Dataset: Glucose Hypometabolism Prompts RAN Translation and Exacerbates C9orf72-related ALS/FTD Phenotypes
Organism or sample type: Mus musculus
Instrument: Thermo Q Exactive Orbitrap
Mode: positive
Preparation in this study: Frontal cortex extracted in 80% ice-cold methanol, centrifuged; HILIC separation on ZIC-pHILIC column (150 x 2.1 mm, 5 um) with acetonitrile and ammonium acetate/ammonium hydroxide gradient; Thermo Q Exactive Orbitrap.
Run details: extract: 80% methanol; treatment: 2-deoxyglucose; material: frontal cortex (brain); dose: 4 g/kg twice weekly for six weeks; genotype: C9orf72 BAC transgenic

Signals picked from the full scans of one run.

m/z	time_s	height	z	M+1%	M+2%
114.091	649	1.4e6	-	-	-
242.126	649	8.2e5	-	-	-
452.215	649	6.9e5	1	24	-
263.110	649	5.3e5	1	10	-
241.128	650	6.3e7	1	11	1
212.094	650	1.5e7	1	8	5
176.102	650	6.6e6	1	7	1
159.076	650	1.7e6	1	8	-
123.055	650	1.4e6	-	-	-
110.071	650	1.4e6	1	12	-
224.102	650	7.0e5	1	13	-
118.086	652	1.5e6	1	7	-
83.060	654	3.3e6	-	-	-
426.046	654	2.1e6	1	13	3
559.156	655	2.5e6	1	20	4
348.069	658	4.4e7	1	11	2
262.049	658	1.0e7	1	3	3
136.061	658	1.3e6	1	7	-
81.044	658	7.8e5	-	-	-
184.073	659	1.9e8	1	6	1
531.134	659	5.8e6	1	17	3
695.130	659	8.7e5	1	27	3
370.051	659	7.8e5	1	13	-
591.101	659	6.5e5	1	23	4
185.070	659	6.3e5	-	-	-
367.138	660	2.9e6	1	10	2
251.068	661	5.1e5	-	-	-
156.076	663	3.3e6	-	-	-
206.054	663	7.4e5	1	8	-
232.128	664	9.0e6	1	9	1
81.044	664	8.7e5	-	-	-
491.155	667	9.6e5	1	18	-
308.090	670	1.2e8	1	11	4
130.049	670	3.7e6	-	-	-
163.132	670	3.7e6	-	-	-
615.172	670	1.7e6	1	24	9
179.048	670	1.1e6	1	4	-
519.177	670	6.6e5	1	25	9
123.055	671	1.1e6	-	-	-
637.155	672	5.2e5	1	23	12
163.132	675	3.9e6	-	-	-
330.071	677	5.5e6	1	10	4
148.053	677	3.0e6	-	-	-
245.112	677	1.4e6	1	11	-
346.045	677	8.0e5	1	12	7
131.053	679	3.4e6	1	2	-
189.086	679	8.9e5	1	8	-
131.033	679	7.0e5	-	-	-
148.060	680	6.2e8	1	6	1
130.049	680	6.4e7	1	0	1
102.055	680	8.4e6	1	4	-
171.076	680	8.2e6	1	7	1
84.044	680	4.9e6	1	5	-
149.057	680	2.3e6	1	6	-
295.112	682	5.3e5	1	7	-
144.065	685	9.2e5	-	-	-
83.060	686	2.9e6	-	-	-
137.070	686	6.9e5	-	-	-
489.113	687	2.1e6	1	16	3
162.075	689	9.8e6	1	7	-
144.065	689	1.0e6	-	-	-
136.061	689	8.5e5	-	-	-
116.034	690	8.9e5	-	-	-
232.139	691	5.8e5	-	-	-
212.094	692	1.5e7	1	7	4
136.061	692	7.6e5	-	-	-
156.076	693	5.4e6	-	-	-
259.091	693	8.1e5	-	-	-
134.044	695	4.5e7	1	0	1
116.034	695	2.7e6	1	2	-
135.048	695	2.5e6	1	2	-
88.039	695	2.2e6	1	3	-
157.060	695	9.4e5	1	6	-
83.060	696	3.1e6	-	-	-
175.071	696	1.2e6	1	10	-
144.101	697	2.6e6	1	7	-
231.097	697	1.9e6	1	10	-
298.100	697	5.8e5	1	14	-
233.149	698	3.8e7	1	11	1
276.118	698	2.2e7	1	11	1
260.196	703	5.2e6	1	13	1
205.081	703	1.6e6	1	7	-
219.133	703	4.9e5	1	10	-
256.092	704	2.3e6	1	10	-
212.052	704	1.5e6	1	8	-
190.070	707	2.8e6	1	7	-
234.076	707	6.9e5	-	-	-
164.008	707	5.4e5	-	-	-
283.044	708	2.1e6	1	5	-
142.026	709	2.4e7	1	0	1
143.029	709	5.8e5	-	-	-
277.138	710	1.3e6	1	10	-
380.122	712	1.4e6	1	12	4
384.113	714	5.7e6	1	15	3
310.112	714	9.4e5	1	12	-
173.020	717	4.7e6	1	3	1
118.086	717	1.4e6	-	-	-
247.128	717	7.0e5	1	12	-
231.026	717	4.8e5	1	7	-
140.010	718	9.2e5	-	-	-
81.044	718	8.1e5	-	-	-
235.091	720	8.6e5	1	9	-
209.020	721	1.3e6	1	7	-
191.010	721	9.5e5	1	7	-
195.002	721	6.4e5	-	-	-
134.044	723	7.1e6	1	6	1
223.074	724	7.8e5	1	8	6
267.023	724	6.4e5	1	7	-
116.034	725	5.0e5	-	-	-
176.055	726	2.4e7	1	7	1
158.044	726	4.2e6	1	7	1
105.042	726	2.0e6	1	4	-
88.039	726	5.8e5	-	-	-
351.102	726	5.1e5	1	14	-
198.037	727	4.5e7	1	7	1
373.084	727	2.8e6	1	13	3
239.063	727	2.4e6	1	9	-
214.010	727	1.9e6	1	7	7
171.112	729	2.4e6	1	9	-
325.042	729	6.5e5	1	13	-
132.101	730	8.7e5	-	-	-
233.112	733	3.9e6	1	10	1
428.035	735	2.6e6	1	11	2
335.072	736	5.0e5	1	10	-
447.066	738	1.3e6	1	13	3
175.143	741	9.9e5	1	9	-
608.086	741	7.7e5	1	20	5
203.150	742	5.2e5	1	9	-
349.053	745	3.0e6	1	9	2
137.045	745	7.8e5	1	6	-
204.086	747	4.9e6	1	9	1
138.054	747	6.0e5	1	9	-
186.075	748	1.3e6	1	8	-
144.982	752	1.6e6	1	4	42
324.058	752	9.7e5	1	11	-
287.063	753	5.4e5	1	8	-
103.086	760	5.0e5	1	5	-
212.094	766	1.2e7	1	7	5
123.055	766	1.3e6	-	-	-
83.060	770	2.1e6	-	-	-
437.132	773	1.2e6	1	18	3
83.060	779	2.2e6	-	-	-
427.093	779	5.0e5	1	14	8
247.165	782	5.0e5	-	-	-
163.132	792	4.2e6	-	-	-
189.159	793	1.2e7	1	9	1
83.060	793	2.4e6	-	-	-
147.076	793	2.1e6	-	-	-
364.063	794	5.4e6	1	10	2
147.076	801	2.0e6	-	-	-
584.086	801	5.8e5	1	18	5
277.102	813	2.2e7	1	11	2
299.084	815	4.9e5	1	10	-
83.060	819	2.1e6	-	-	-
147.076	824	1.4e6	-	-	-
613.157	830	8.2e5	1	25	10
83.060	837	1.9e6	-	-	-
133.097	848	5.7e5	1	5	-
161.128	852	3.5e6	-	-	-
83.060	853	1.9e6	-	-	-
246.180	854	1.6e6	1	11	-
305.097	857	5.8e6	1	12	2
327.078	857	2.9e6	1	12	2
631.168	857	7.7e5	1	25	8
355.017	862	7.2e5	1	7	3
161.128	864	1.2e7	1	8	-
83.060	864	1.9e6	-	-	-
144.101	864	1.6e6	1	8	-
118.086	871	1.6e6	-	-	-
171.112	871	1.1e6	-	-	-
444.030	878	1.0e6	1	11	3
130.086	897	1.3e6	-	-	-
148.116	905	7.5e5	1	2	-
147.112	907	1.1e7	1	0	1
130.086	907	2.1e6	1	7	-
156.076	907	6.4e5	-	-	-
215.015	914	5.5e5	1	8	-
83.060	931	1.8e6	-	-	-
175.118	935	4.6e7	1	7	-
130.159	935	1.5e6	-	-	-
114.091	935	1.4e6	-	-	-
123.055	935	1.4e6	-	-	-
171.112	935	1.0e6	-	-	-
464.079	935	7.3e5	1	16	3
176.116	935	6.9e5	1	6	3
180.159	950	1.4e6	-	-	-
112.087	1000	7.1e5	-	-	-
105.042	1019	7.1e5	-	-	-
123.055	1031	1.3e6	-	-	-
163.132	1035	5.1e6	-	-	-
104.070	1050	8.4e5	-	-	-
171.112	1050	7.5e5	-	-	-
114.066	1051	7.4e5	-	-	-
136.061	1051	5.2e5	-	-	-
124.087	1785	1.8e7	1	7	-
123.079	1785	6.3e6	-	-	-
163.132	1787	2.4e6	-	-	-
154.159	1787	1.8e6	-	-	-
